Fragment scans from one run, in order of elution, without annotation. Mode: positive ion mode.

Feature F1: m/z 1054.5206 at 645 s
[782.5657, 100]
[783.5677, 46]
[723.4990, 26]
[146.9816, 23]
[599.4952, 15]
[782.4696, 15]
[724.4946, 12]
[850.5508, 9]
[832.5929, 9]
[784.5712, 7]
[773.5226, 6]
[184.0714, 6]
[599.4371, 6]
[784.5198, 6]
[802.5206, 6]
[226.9592, 6]
[725.4969, 5]
[783.4553, 5]

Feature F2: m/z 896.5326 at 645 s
[832.5912, 100]
[828.5577, 59]
[829.5540, 28]
[773.5233, 19]
[769.4810, 18]
[833.5628, 15]
[782.5596, 14]
[802.5327, 10]
[830.5473, 9]
[226.9580, 9]
[649.5322, 7]
[832.3394, 7]
[893.7565, 7]
[828.4197, 6]
[850.5618, 6]
[770.4218, 6]
[803.5395, 6]
[770.4935, 6]

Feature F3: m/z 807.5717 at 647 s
[184.0721, 100]
[413.2637, 34]
[146.9809, 24]
[414.2668, 15]
[749.5134, 12]
[625.5200, 9]
[803.5370, 7]
[750.5021, 7]
[804.5333, 6]
[751.5244, 6]
[185.0751, 6]
[621.4749, 5]
[620.4678, 5]
[415.2764, 4]

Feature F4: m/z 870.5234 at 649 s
[802.5317, 100]
[619.4713, 99]
[743.4630, 61]
[146.9838, 54]
[803.5436, 36]
[620.4771, 34]
[744.4619, 28]
[619.4144, 25]
[804.5476, 16]
[597.4825, 16]
[621.4708, 12]
[226.9489, 11]
[599.4952, 9]
[745.4946, 8]
[743.3318, 8]
[803.4241, 8]
[184.0762, 8]
[802.4243, 8]

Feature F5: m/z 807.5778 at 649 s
[184.0729, 100]
[413.2643, 28]
[414.2681, 17]
[146.9822, 17]
[749.5067, 12]
[625.5170, 9]
[803.5435, 6]
[804.5364, 6]
[620.4722, 6]
[750.5148, 5]
[185.0769, 5]
[782.5648, 5]
[415.2736, 5]
[626.5102, 4]
[751.5181, 4]
[744.4678, 4]

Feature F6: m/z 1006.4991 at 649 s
[802.5355, 100]
[803.5249, 47]
[782.5640, 45]
[619.4672, 36]
[1002.8034, 30]
[783.5605, 28]
[743.4493, 25]
[226.9518, 24]
[620.4691, 19]
[744.4692, 18]
[1003.8031, 17]
[805.5566, 15]
[146.9801, 14]
[870.5405, 14]
[619.4193, 13]
[598.4711, 12]
[804.5517, 11]
[1004.7485, 11]

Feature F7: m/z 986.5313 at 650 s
[782.5691, 100]
[783.5719, 34]
[146.9825, 23]
[723.5009, 23]
[724.5080, 16]
[599.4882, 14]
[784.5798, 9]
[782.4341, 7]
[577.5096, 7]
[983.8043, 6]
[780.5543, 6]
[850.5641, 6]
[851.5597, 5]
[725.4846, 5]
[802.5309, 5]
[600.4773, 5]
[984.7585, 5]
[600.5099, 4]

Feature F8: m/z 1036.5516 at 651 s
[832.5850, 100]
[833.5781, 56]
[773.5129, 38]
[146.9824, 34]
[649.5129, 27]
[782.5533, 26]
[774.5304, 13]
[832.4611, 12]
[808.5978, 11]
[599.4871, 10]
[829.5322, 10]
[650.5243, 10]
[783.5600, 9]
[413.2578, 9]
[600.5002, 8]
[645.4457, 8]
[723.4930, 8]
[803.5266, 8]

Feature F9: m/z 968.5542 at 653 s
[832.5801, 100]
[649.5221, 79]
[773.5065, 54]
[146.9821, 41]
[833.5643, 40]
[650.5198, 37]
[832.5169, 35]
[774.5281, 30]
[782.5739, 26]
[829.5275, 15]
[834.5532, 14]
[226.9574, 14]
[646.4990, 13]
[828.5793, 13]
[649.4429, 13]
[724.5012, 13]
[645.4979, 13]
[834.6143, 13]

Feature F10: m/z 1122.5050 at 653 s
[782.5706, 100]
[783.5768, 42]
[723.4909, 15]
[784.5630, 14]
[850.5638, 13]
[724.4729, 10]
[832.5907, 10]
[851.5468, 10]
[599.4983, 8]
[146.9776, 8]
[802.5172, 7]
[784.5065, 7]
[832.5428, 6]
[808.5818, 6]
[599.4670, 6]
[833.5532, 6]
[850.5102, 5]
[783.4755, 5]

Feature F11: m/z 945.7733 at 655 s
[945.7750, 100]
[146.9812, 21]
[808.5750, 20]
[943.7637, 16]
[810.6039, 14]
[749.5214, 12]
[625.5159, 11]
[808.5004, 10]
[353.2657, 10]
[689.5250, 10]
[809.5710, 10]
[782.5729, 9]
[226.9485, 9]
[783.5722, 9]
[647.5199, 7]
[615.5019, 7]
[811.5995, 7]
[832.5846, 6]

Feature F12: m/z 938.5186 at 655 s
[802.5399, 100]
[743.4646, 50]
[146.9818, 39]
[619.4722, 37]
[803.5536, 35]
[803.5014, 26]
[744.4630, 23]
[782.5744, 17]
[783.5764, 17]
[621.4769, 16]
[226.9425, 13]
[598.4878, 11]
[804.5523, 11]
[620.4553, 11]
[723.4911, 11]
[430.9203, 9]
[804.5208, 9]
[146.9564, 8]

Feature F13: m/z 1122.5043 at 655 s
[782.5712, 100]
[783.5756, 47]
[802.5461, 25]
[723.4922, 25]
[850.5474, 20]
[724.5006, 20]
[782.4771, 18]
[784.5802, 16]
[146.9841, 16]
[851.5724, 12]
[783.4376, 9]
[832.5602, 9]
[782.3752, 8]
[783.3472, 8]
[810.6030, 8]
[599.4971, 7]
[832.6251, 6]
[918.4872, 6]

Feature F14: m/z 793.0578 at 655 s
[184.0730, 100]
[782.5677, 32]
[146.9829, 26]
[790.5384, 22]
[212.1089, 13]
[619.4708, 12]
[743.4642, 12]
[599.5026, 12]
[577.5279, 10]
[723.5063, 10]
[600.5076, 9]
[724.4868, 9]
[783.5630, 9]
[185.0790, 9]
[659.5653, 9]
[791.5355, 7]
[732.4734, 7]
[625.5004, 7]

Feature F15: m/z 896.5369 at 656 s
[832.5926, 100]
[828.5523, 71]
[773.5081, 27]
[829.5379, 23]
[833.5846, 23]
[802.5328, 18]
[893.7487, 16]
[782.5739, 16]
[769.4536, 16]
[649.5243, 14]
[828.4436, 14]
[894.7620, 13]
[803.5358, 12]
[784.5721, 11]
[146.9699, 10]
[830.5974, 10]
[645.4964, 9]
[782.5183, 9]

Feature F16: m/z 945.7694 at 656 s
[945.7744, 100]
[146.9801, 37]
[808.5804, 24]
[943.7559, 18]
[749.5096, 14]
[625.5139, 13]
[810.5725, 10]
[809.5892, 9]
[353.2604, 9]
[782.5699, 9]
[723.5016, 8]
[751.5195, 8]
[811.5906, 8]
[577.5275, 7]
[647.5300, 7]
[783.5840, 6]
[627.5336, 6]
[365.2307, 6]

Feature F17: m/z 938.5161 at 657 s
[802.5346, 100]
[619.4651, 66]
[743.4644, 61]
[803.5329, 40]
[146.9804, 38]
[744.4597, 26]
[226.9481, 23]
[782.5573, 19]
[723.4933, 16]
[620.4689, 15]
[804.5449, 14]
[802.3736, 14]
[639.5043, 10]
[745.4589, 10]
[783.5618, 9]
[313.2741, 8]
[599.4895, 8]
[619.3716, 8]

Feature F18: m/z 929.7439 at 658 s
[929.7442, 100]
[782.5594, 35]
[146.9828, 22]
[351.2121, 20]
[858.6150, 13]
[802.5270, 13]
[226.9513, 12]
[675.5352, 12]
[381.2500, 12]
[800.5103, 10]
[313.2783, 10]
[381.2276, 9]
[860.6100, 9]
[675.5018, 9]
[783.5671, 9]
[803.4980, 8]
[359.2546, 8]
[620.4497, 8]

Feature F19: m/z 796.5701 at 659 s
[184.0736, 100]
[782.5707, 37]
[146.9779, 21]
[783.5353, 21]
[783.5764, 18]
[100.1129, 16]
[619.4724, 15]
[735.4836, 13]
[794.5690, 12]
[577.5256, 10]
[743.4427, 10]
[744.4189, 10]
[751.5133, 9]
[147.9777, 9]
[613.4797, 9]
[625.5140, 9]
[185.0807, 9]
[620.4621, 9]

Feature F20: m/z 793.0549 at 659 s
[184.0745, 100]
[782.5663, 35]
[146.9797, 25]
[790.5425, 18]
[743.4570, 17]
[212.1051, 15]
[185.0766, 13]
[599.5009, 13]
[723.5031, 13]
[783.5842, 12]
[789.6177, 11]
[619.4730, 9]
[723.4630, 8]
[791.5461, 7]
[608.4703, 7]
[732.4546, 7]
[620.4648, 7]
[226.9479, 6]

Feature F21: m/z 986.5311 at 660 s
[782.5642, 100]
[783.5713, 54]
[146.9831, 32]
[723.4941, 31]
[599.4916, 16]
[724.4902, 15]
[983.8002, 12]
[984.7996, 11]
[784.5718, 10]
[850.5584, 9]
[577.5118, 7]
[802.5302, 6]
[164.9890, 5]
[723.3987, 5]
[600.4923, 4]
[226.9324, 4]
[785.5632, 4]

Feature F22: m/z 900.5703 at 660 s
[832.5734, 100]
[773.5114, 67]
[146.9805, 62]
[649.5137, 61]
[833.5972, 43]
[774.5023, 38]
[833.5529, 29]
[650.5147, 25]
[834.5771, 15]
[645.4758, 15]
[650.4730, 14]
[651.5222, 13]
[627.5302, 12]
[646.5118, 11]
[832.4762, 10]
[829.5569, 10]
[646.4463, 10]
[226.9568, 9]

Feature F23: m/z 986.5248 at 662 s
[782.5671, 100]
[783.5662, 51]
[146.9808, 24]
[599.5003, 21]
[723.4917, 20]
[784.5788, 15]
[782.4331, 9]
[850.5627, 8]
[983.8019, 8]
[984.7933, 7]
[600.4855, 7]
[851.5454, 7]
[784.5352, 6]
[577.4984, 5]
[724.4689, 5]
[601.5098, 4]
[780.5533, 4]
[226.9502, 4]

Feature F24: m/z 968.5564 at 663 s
[832.5826, 100]
[773.5051, 69]
[649.5163, 69]
[146.9825, 60]
[833.5792, 56]
[774.5107, 38]
[650.5262, 29]
[834.5687, 25]
[782.5718, 24]
[773.4464, 23]
[645.4809, 14]
[833.4809, 13]
[226.9513, 12]
[783.5866, 11]
[829.5462, 11]
[624.5012, 11]
[828.5620, 10]
[809.5926, 10]

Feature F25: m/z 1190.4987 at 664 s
[782.5663, 100]
[783.5702, 57]
[802.5389, 26]
[850.5574, 24]
[723.4911, 24]
[832.5854, 22]
[184.0684, 20]
[782.4526, 18]
[833.5777, 17]
[599.4946, 17]
[808.5659, 16]
[146.9809, 15]
[649.5067, 15]
[724.4927, 13]
[803.5436, 11]
[226.9539, 10]
[784.5543, 10]
[783.4080, 9]

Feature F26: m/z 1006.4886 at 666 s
[802.5308, 100]
[803.5406, 43]
[782.5514, 22]
[871.5239, 20]
[783.5855, 16]
[430.9107, 15]
[870.5284, 14]
[804.5469, 12]
[832.5869, 11]
[808.5740, 10]
[743.4548, 10]
[1003.8080, 9]
[743.4106, 8]
[1002.8080, 8]
[226.9554, 7]
[828.5488, 7]
[744.4290, 6]
[850.5577, 6]

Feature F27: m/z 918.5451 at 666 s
[782.5660, 100]
[783.5683, 48]
[146.9828, 47]
[723.4907, 38]
[599.5015, 26]
[724.5023, 20]
[600.5027, 17]
[577.5173, 16]
[784.5627, 9]
[578.5291, 8]
[226.9580, 8]
[725.5040, 6]
[780.5305, 6]

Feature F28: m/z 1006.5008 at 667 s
[802.5364, 100]
[803.5429, 56]
[870.5405, 46]
[782.5652, 31]
[803.4316, 21]
[743.4612, 18]
[1002.8135, 17]
[871.5417, 16]
[1003.7845, 16]
[226.9512, 14]
[783.5535, 14]
[430.9060, 13]
[744.4478, 13]
[804.5740, 12]
[832.5249, 12]
[1002.7675, 12]
[804.5379, 10]
[832.5929, 10]

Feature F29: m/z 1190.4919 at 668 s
[782.5692, 100]
[783.5597, 42]
[832.5878, 32]
[784.5781, 29]
[146.9861, 26]
[184.0740, 22]
[802.5428, 22]
[723.4946, 21]
[723.4569, 16]
[803.5279, 16]
[850.5725, 16]
[808.5827, 16]
[851.5587, 12]
[810.6141, 12]
[833.5435, 10]
[833.5825, 10]
[773.4993, 10]
[649.5208, 10]

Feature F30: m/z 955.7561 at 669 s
[955.7535, 100]
[349.1971, 27]
[671.4911, 15]
[146.9801, 13]
[226.9531, 9]
[782.5712, 7]
[782.5433, 7]
[783.5739, 7]
[672.4872, 6]
[351.2116, 5]
[743.4497, 5]
[349.1309, 5]
[350.1902, 4]
[671.4427, 4]
[724.4952, 4]
[723.4796, 4]
[952.8636, 3]
[803.5305, 3]

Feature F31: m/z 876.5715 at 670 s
[146.9817, 100]
[808.5790, 53]
[810.5986, 49]
[625.5094, 47]
[627.5247, 31]
[809.5620, 25]
[749.4915, 19]
[626.5247, 19]
[750.5341, 17]
[750.4802, 17]
[603.5385, 16]
[751.5195, 14]
[809.6345, 13]
[184.0770, 13]
[226.9507, 13]
[809.5172, 12]
[625.4574, 10]
[626.4723, 10]

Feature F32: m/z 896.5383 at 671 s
[832.5817, 100]
[773.5121, 72]
[146.9801, 47]
[649.5135, 42]
[829.5591, 34]
[828.5513, 33]
[769.4771, 28]
[645.4893, 28]
[782.5590, 21]
[770.4735, 19]
[828.4918, 16]
[226.9497, 15]
[627.5356, 14]
[599.5023, 14]
[723.4815, 13]
[650.5215, 13]
[649.4566, 12]
[803.4855, 11]

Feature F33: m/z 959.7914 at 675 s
[959.7875, 100]
[956.7664, 29]
[955.7523, 20]
[957.7687, 14]
[349.2026, 8]
[367.2853, 5]
[782.5654, 4]
[703.5578, 4]
[661.5250, 4]
[226.9514, 4]
[672.4844, 3]
[615.5023, 3]
[645.4805, 3]
[661.4500, 3]
[616.5046, 3]
[671.4858, 3]
[662.5322, 3]
[957.6357, 3]

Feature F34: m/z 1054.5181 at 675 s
[782.5707, 100]
[783.5717, 59]
[146.9839, 29]
[599.4976, 21]
[784.5621, 15]
[723.4803, 13]
[802.5263, 12]
[724.4702, 9]
[600.4984, 9]
[782.4105, 8]
[784.5200, 8]
[850.5589, 8]
[226.9516, 7]
[780.5609, 6]
[780.5146, 6]
[832.5598, 5]
[782.3489, 5]
[851.5300, 5]

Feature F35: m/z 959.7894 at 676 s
[959.7911, 100]
[956.7627, 21]
[955.7578, 15]
[957.7732, 10]
[367.2850, 7]
[661.5398, 7]
[703.5464, 7]
[615.4999, 5]
[146.9793, 4]
[349.2014, 3]
[671.4869, 3]
[349.1739, 3]
[802.5380, 3]
[226.9506, 3]
[828.5474, 2]
[662.5366, 2]
[616.4976, 2]
[782.5505, 2]

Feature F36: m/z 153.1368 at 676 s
[153.1395, 100]
[125.1085, 12]
[125.0942, 10]
[96.0790, 8]
[98.0830, 7]
[99.0892, 4]
[96.0475, 4]
[136.1267, 4]

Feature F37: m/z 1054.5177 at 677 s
[782.5676, 100]
[783.5627, 48]
[723.4944, 27]
[146.9780, 24]
[599.5098, 13]
[850.5502, 12]
[724.4811, 10]
[784.5598, 10]
[802.5379, 9]
[783.4850, 9]
[782.4277, 8]
[780.5027, 7]
[803.5507, 7]
[226.9582, 6]
[784.5142, 5]
[599.4601, 5]
[851.5285, 5]
[783.4103, 5]

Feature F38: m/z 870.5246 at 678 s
[619.4710, 100]
[802.5361, 92]
[743.4452, 51]
[146.9809, 50]
[620.4708, 39]
[803.5299, 35]
[744.4667, 23]
[804.5300, 15]
[803.4747, 13]
[597.4893, 12]
[621.4648, 11]
[744.4042, 11]
[782.5598, 10]
[184.0727, 8]
[619.3856, 8]
[598.4924, 7]
[802.4000, 7]
[745.4773, 7]

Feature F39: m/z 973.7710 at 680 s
[973.7760, 100]
[782.5770, 18]
[367.2147, 10]
[226.9540, 9]
[689.4849, 9]
[802.5458, 8]
[146.9816, 7]
[783.5770, 7]
[723.5040, 7]
[395.2363, 6]
[834.6036, 6]
[599.4758, 5]
[651.5027, 5]
[270.9697, 5]
[833.5692, 5]
[808.5761, 5]
[906.7587, 5]
[803.5434, 5]

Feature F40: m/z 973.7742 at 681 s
[973.7728, 100]
[782.5759, 12]
[226.9491, 12]
[146.9812, 10]
[833.5751, 8]
[834.5940, 7]
[783.5295, 7]
[782.5319, 6]
[395.2314, 6]
[723.5048, 5]
[689.4899, 5]
[774.4751, 5]
[362.9214, 5]
[743.4679, 5]
[396.2554, 5]
[774.5210, 5]
[367.2069, 5]
[649.5370, 5]

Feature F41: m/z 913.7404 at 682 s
[913.7510, 100]
[911.7264, 43]
[782.5650, 32]
[146.9801, 19]
[723.5042, 16]
[615.5004, 13]
[333.2050, 10]
[599.5036, 7]
[616.4995, 5]
[321.2376, 5]
[657.5085, 5]
[577.5233, 5]
[321.2167, 5]
[656.5065, 5]
[723.4205, 4]
[783.5542, 4]
[627.4626, 4]
[184.0753, 4]

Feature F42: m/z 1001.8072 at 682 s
[1001.8053, 100]
[802.5485, 31]
[146.9740, 19]
[743.4638, 16]
[783.5644, 15]
[782.5500, 15]
[619.4666, 15]
[809.5885, 11]
[810.5996, 10]
[381.2615, 10]
[723.4542, 10]
[803.5468, 9]
[723.4898, 9]
[430.9221, 9]
[833.6046, 8]
[743.4177, 8]
[832.5903, 8]
[703.4982, 7]

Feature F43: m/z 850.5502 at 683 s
[782.5663, 100]
[146.9812, 98]
[723.4922, 68]
[783.5671, 57]
[599.4928, 56]
[577.5174, 33]
[724.4923, 25]
[600.4910, 22]
[784.5645, 14]
[782.4355, 13]
[597.4858, 7]
[578.5275, 6]
[601.5060, 6]
[578.4922, 6]
[725.4812, 5]
[781.5615, 5]
[164.9935, 5]
[785.5733, 4]

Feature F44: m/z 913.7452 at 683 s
[913.7435, 100]
[911.7255, 23]
[782.5685, 20]
[615.4937, 13]
[723.4918, 10]
[599.4960, 7]
[321.2376, 7]
[333.2028, 6]
[616.4976, 6]
[657.4977, 6]
[146.9803, 5]
[780.5581, 4]
[658.5187, 4]
[577.5088, 3]
[911.5891, 3]
[782.4650, 3]
[627.4583, 2]
[783.5643, 2]

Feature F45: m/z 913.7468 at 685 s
[913.7460, 100]
[911.7305, 16]
[615.4897, 12]
[782.5674, 10]
[657.5049, 7]
[616.4965, 6]
[321.2393, 6]
[723.4959, 6]
[146.9825, 5]
[599.5000, 5]
[658.5060, 3]
[333.2020, 3]
[723.4443, 2]
[783.5724, 2]
[322.2447, 2]
[778.5336, 2]
[337.2658, 1]
[577.5018, 1]

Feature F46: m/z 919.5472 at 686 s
[782.5673, 100]
[783.5679, 53]
[146.9799, 50]
[723.4908, 43]
[915.7554, 42]
[599.5029, 33]
[916.7509, 23]
[577.5196, 22]
[600.4995, 19]
[724.5063, 17]
[784.5652, 14]
[164.9904, 8]
[616.4795, 8]
[599.3747, 8]
[617.4916, 7]
[578.5311, 7]
[782.3787, 7]
[914.7644, 7]

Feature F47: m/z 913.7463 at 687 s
[913.7472, 100]
[615.4916, 14]
[657.5022, 9]
[616.4955, 6]
[321.2352, 4]
[911.7333, 4]
[782.5663, 4]
[658.4999, 3]
[723.4974, 2]
[599.4974, 2]
[146.9793, 2]
[617.4944, 1]
[322.2399, 1]
[333.1977, 1]
[615.3494, 1]
[577.5190, 1]
[659.5091, 1]

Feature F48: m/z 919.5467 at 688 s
[782.5647, 100]
[915.7552, 83]
[783.5731, 49]
[146.9822, 47]
[723.4888, 46]
[916.7555, 36]
[599.4938, 33]
[577.5227, 18]
[600.4926, 15]
[724.5013, 13]
[914.7499, 13]
[784.5795, 12]
[616.4809, 10]
[917.7681, 10]
[146.9539, 9]
[578.5054, 8]
[577.4634, 6]
[617.4995, 6]

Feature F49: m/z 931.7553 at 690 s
[931.7540, 100]
[353.2304, 16]
[929.7454, 14]
[783.5757, 8]
[647.4961, 7]
[784.5813, 6]
[782.5606, 6]
[803.5203, 5]
[270.9733, 5]
[649.5065, 5]
[723.4464, 5]
[808.5604, 5]
[859.6135, 4]
[648.5007, 4]
[184.0723, 4]
[619.4279, 4]
[676.5334, 4]
[802.5064, 4]

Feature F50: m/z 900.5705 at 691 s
[832.5836, 100]
[773.5097, 59]
[649.5228, 57]
[650.5219, 52]
[146.9817, 51]
[833.5700, 33]
[833.6146, 33]
[774.5070, 24]
[645.4974, 22]
[828.5649, 18]
[834.5862, 17]
[646.5047, 17]
[627.5378, 15]
[829.5677, 13]
[646.4567, 10]
[770.4718, 9]
[164.9892, 9]
[830.5566, 9]

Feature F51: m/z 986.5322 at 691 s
[782.5618, 100]
[783.5644, 46]
[723.4922, 29]
[599.4948, 20]
[983.8030, 17]
[146.9813, 16]
[984.7971, 16]
[914.7501, 15]
[914.6900, 12]
[784.5695, 10]
[784.5208, 10]
[915.7542, 9]
[577.5204, 9]
[782.4524, 9]
[724.4913, 9]
[226.9525, 8]
[724.4421, 8]
[600.5003, 7]

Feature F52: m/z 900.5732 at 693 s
[832.5778, 100]
[146.9826, 70]
[773.5161, 66]
[649.5178, 65]
[833.5904, 40]
[650.5214, 39]
[646.4853, 31]
[645.4742, 29]
[627.5292, 25]
[829.5686, 23]
[828.5594, 22]
[769.4836, 20]
[774.5264, 20]
[833.5229, 18]
[773.4424, 17]
[834.5972, 17]
[770.4868, 17]
[829.5112, 13]

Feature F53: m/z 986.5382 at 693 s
[782.5724, 100]
[783.5703, 40]
[146.9815, 24]
[723.4980, 20]
[724.4929, 15]
[914.7501, 14]
[983.7992, 14]
[599.5079, 12]
[784.5726, 10]
[915.7664, 10]
[782.4625, 10]
[984.7389, 10]
[850.5797, 8]
[578.5258, 7]
[913.7626, 7]
[983.7153, 7]
[577.5189, 6]
[984.8065, 5]

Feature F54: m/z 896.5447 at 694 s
[828.5547, 100]
[146.9812, 70]
[645.4885, 69]
[829.5591, 53]
[769.4761, 52]
[832.5954, 51]
[770.4972, 34]
[649.5224, 30]
[773.5002, 30]
[623.5114, 26]
[646.4830, 25]
[650.5235, 19]
[833.5873, 17]
[829.5011, 16]
[830.5342, 15]
[769.3859, 13]
[770.4148, 12]
[724.5139, 12]

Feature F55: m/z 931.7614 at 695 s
[931.7651, 100]
[146.9827, 21]
[782.5773, 18]
[353.2285, 18]
[802.5292, 12]
[599.5114, 10]
[929.7489, 9]
[782.5329, 9]
[226.9515, 8]
[783.5950, 8]
[218.9144, 7]
[832.5806, 7]
[158.9581, 7]
[675.5342, 6]
[927.7524, 6]
[783.5652, 6]
[724.4971, 6]
[809.5926, 6]

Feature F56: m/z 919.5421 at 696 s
[782.5650, 100]
[915.7538, 73]
[146.9811, 57]
[783.5640, 44]
[916.7560, 36]
[723.4952, 34]
[599.4980, 32]
[917.7425, 22]
[724.4967, 21]
[577.5166, 19]
[784.5679, 16]
[914.7590, 16]
[616.4977, 14]
[600.4969, 11]
[916.6821, 10]
[617.5076, 9]
[599.4487, 9]
[226.9525, 8]

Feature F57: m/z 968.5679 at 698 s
[832.5884, 100]
[833.5563, 39]
[833.5885, 38]
[829.5664, 35]
[146.9803, 34]
[773.5151, 34]
[649.5059, 31]
[646.4866, 29]
[645.4653, 29]
[770.4762, 29]
[828.5553, 23]
[769.4859, 22]
[830.5620, 22]
[774.5217, 19]
[769.4306, 13]
[775.5189, 12]
[834.5952, 12]
[650.5402, 11]

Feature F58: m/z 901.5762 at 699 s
[146.9806, 100]
[832.5870, 87]
[649.5145, 71]
[773.5180, 68]
[833.5853, 64]
[650.4996, 32]
[627.5299, 24]
[774.5259, 23]
[834.5934, 22]
[899.7310, 18]
[829.5513, 18]
[647.4905, 16]
[651.5253, 16]
[774.4717, 16]
[646.4877, 15]
[770.4833, 14]
[775.5295, 14]
[226.9535, 13]

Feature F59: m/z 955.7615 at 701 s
[955.7562, 100]
[349.1963, 19]
[671.4718, 8]
[367.2816, 6]
[828.5619, 6]
[672.4787, 6]
[782.5596, 6]
[226.9510, 5]
[350.1927, 5]
[673.5020, 5]
[703.5386, 5]
[661.5426, 5]
[832.6116, 4]
[802.5407, 4]
[783.5783, 4]
[615.4858, 4]
[146.9782, 4]
[723.4915, 4]

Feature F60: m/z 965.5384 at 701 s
[828.5543, 100]
[645.4866, 72]
[832.5784, 66]
[146.9827, 60]
[829.5510, 53]
[961.8014, 51]
[769.4832, 46]
[646.4880, 37]
[649.5233, 32]
[650.5076, 25]
[833.6019, 24]
[782.5663, 24]
[962.7972, 23]
[773.5036, 21]
[960.7725, 21]
[770.4598, 19]
[830.5552, 12]
[963.8129, 12]

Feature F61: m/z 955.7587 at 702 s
[955.7560, 100]
[349.1963, 24]
[703.5416, 12]
[782.5627, 11]
[661.5421, 10]
[671.4769, 9]
[350.1892, 8]
[226.9507, 7]
[723.4961, 6]
[782.5222, 6]
[146.9822, 6]
[802.5374, 6]
[349.1357, 5]
[769.4605, 5]
[337.2701, 5]
[673.4918, 5]
[367.2331, 5]
[672.4715, 5]

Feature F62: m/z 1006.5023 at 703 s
[802.5459, 100]
[803.5451, 51]
[782.5693, 30]
[802.4692, 26]
[804.5442, 22]
[870.5512, 17]
[828.5652, 13]
[1002.7985, 12]
[226.9364, 11]
[783.5904, 11]
[803.4580, 10]
[805.5586, 9]
[810.6042, 8]
[870.4617, 8]
[871.5488, 8]
[832.5852, 8]
[803.4005, 8]
[832.5399, 8]

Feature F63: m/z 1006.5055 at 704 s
[802.5329, 100]
[803.5480, 37]
[782.5782, 33]
[783.5671, 23]
[804.5341, 19]
[782.5278, 16]
[828.5203, 15]
[870.5216, 14]
[1002.8214, 12]
[226.9519, 12]
[744.4375, 12]
[871.5273, 12]
[832.6130, 11]
[802.3246, 10]
[158.9648, 8]
[1004.8133, 8]
[832.5804, 8]
[744.4841, 8]

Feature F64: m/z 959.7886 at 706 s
[959.7894, 100]
[957.7591, 28]
[955.7686, 25]
[956.7634, 25]
[828.5588, 17]
[645.4859, 14]
[703.5471, 12]
[828.5104, 11]
[146.9815, 9]
[671.4935, 9]
[769.4747, 8]
[956.6720, 7]
[349.1967, 7]
[379.2444, 6]
[661.5446, 5]
[615.5018, 5]
[802.5262, 5]
[782.5538, 5]

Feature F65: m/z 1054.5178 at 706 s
[782.5666, 100]
[783.5732, 52]
[146.9803, 28]
[599.5063, 15]
[784.5676, 15]
[724.5002, 14]
[723.4720, 12]
[850.5706, 11]
[780.5549, 9]
[803.5261, 9]
[600.4733, 9]
[782.4174, 8]
[851.5557, 7]
[226.9487, 7]
[829.6000, 7]
[850.4794, 6]
[833.5916, 6]
[782.1837, 6]

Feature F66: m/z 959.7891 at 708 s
[959.7904, 100]
[957.7759, 28]
[828.5336, 20]
[955.7631, 19]
[349.1907, 17]
[956.7631, 17]
[956.7047, 14]
[782.5679, 12]
[645.4818, 11]
[769.4810, 10]
[146.9812, 9]
[957.7069, 9]
[367.2744, 9]
[226.9465, 9]
[645.4386, 8]
[783.5810, 7]
[661.5375, 6]
[782.4957, 6]

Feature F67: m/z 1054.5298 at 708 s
[782.5684, 100]
[783.5640, 51]
[723.4935, 43]
[599.4978, 25]
[782.4817, 23]
[724.5106, 19]
[146.9795, 16]
[832.5801, 12]
[577.5286, 11]
[783.4814, 10]
[773.5037, 9]
[184.0731, 9]
[828.5173, 9]
[578.5181, 8]
[802.5435, 8]
[803.5465, 8]
[829.5632, 8]
[833.5878, 8]

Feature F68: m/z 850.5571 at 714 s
[782.5698, 100]
[146.9805, 68]
[723.4884, 50]
[599.4994, 48]
[783.5688, 42]
[724.4971, 21]
[577.5188, 16]
[600.5051, 15]
[784.5816, 9]
[577.4755, 7]
[599.4417, 7]
[578.5074, 5]
[780.5698, 4]
[467.2554, 4]
[164.9937, 4]
[783.4268, 4]

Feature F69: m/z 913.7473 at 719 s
[913.7452, 100]
[146.9827, 37]
[782.5533, 31]
[657.5117, 12]
[723.4811, 11]
[321.2382, 10]
[184.0732, 10]
[599.4930, 10]
[616.4963, 8]
[615.4924, 8]
[911.6879, 8]
[782.4648, 8]
[577.5295, 6]
[780.5606, 5]
[828.5566, 5]
[773.5158, 4]
[721.4536, 4]
[802.5376, 4]

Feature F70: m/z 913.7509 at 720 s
[913.7533, 100]
[782.5732, 54]
[146.9829, 40]
[723.4903, 27]
[599.5014, 20]
[615.5052, 13]
[321.2463, 11]
[615.4454, 11]
[780.5157, 8]
[616.4999, 8]
[164.9888, 7]
[657.5048, 7]
[773.5282, 6]
[721.4987, 5]
[723.4114, 5]
[783.5400, 5]
[719.4639, 5]
[595.4715, 5]

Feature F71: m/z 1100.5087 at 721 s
[828.5568, 100]
[829.5632, 38]
[782.5817, 23]
[832.6001, 23]
[830.5411, 17]
[769.4633, 13]
[832.5399, 13]
[226.9555, 12]
[770.4867, 12]
[783.5798, 12]
[782.5157, 12]
[833.6078, 12]
[299.0655, 9]
[832.4846, 9]
[832.4440, 9]
[649.5161, 9]
[355.0640, 9]
[802.5446, 8]

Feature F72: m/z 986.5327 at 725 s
[782.5636, 100]
[783.5720, 60]
[723.4853, 31]
[146.9800, 24]
[599.4962, 21]
[600.5061, 13]
[784.5578, 11]
[724.4910, 11]
[782.4377, 9]
[577.5059, 8]
[780.5637, 8]
[226.9539, 7]
[599.4499, 7]
[577.4398, 6]
[802.4949, 6]
[723.4066, 6]
[164.9895, 6]
[850.5597, 6]

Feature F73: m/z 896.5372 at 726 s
[828.5490, 100]
[645.4814, 81]
[769.4742, 61]
[146.9807, 50]
[646.4855, 46]
[829.5413, 43]
[770.4774, 37]
[832.5786, 30]
[649.5206, 21]
[830.5539, 19]
[623.4998, 17]
[647.4971, 13]
[773.5129, 12]
[771.4712, 11]
[782.5724, 9]
[624.4915, 9]
[782.5336, 7]
[646.3793, 6]

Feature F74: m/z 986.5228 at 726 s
[782.5587, 100]
[783.5728, 33]
[146.9801, 29]
[723.4996, 25]
[724.4924, 14]
[599.4982, 14]
[782.4063, 11]
[600.5059, 10]
[784.5620, 9]
[780.5548, 8]
[577.5186, 8]
[828.5582, 7]
[769.4639, 7]
[164.9885, 5]
[783.4365, 5]
[829.5381, 5]
[599.3978, 5]
[851.5181, 5]

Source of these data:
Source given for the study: animalia
Instrument: maXis
Preparation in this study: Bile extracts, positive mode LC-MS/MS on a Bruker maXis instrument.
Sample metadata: material: bile; method: positive mode LC-MS/MS, maXis
Title: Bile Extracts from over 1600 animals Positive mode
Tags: Bile Acids, Animals, Bile Salts
MassIVE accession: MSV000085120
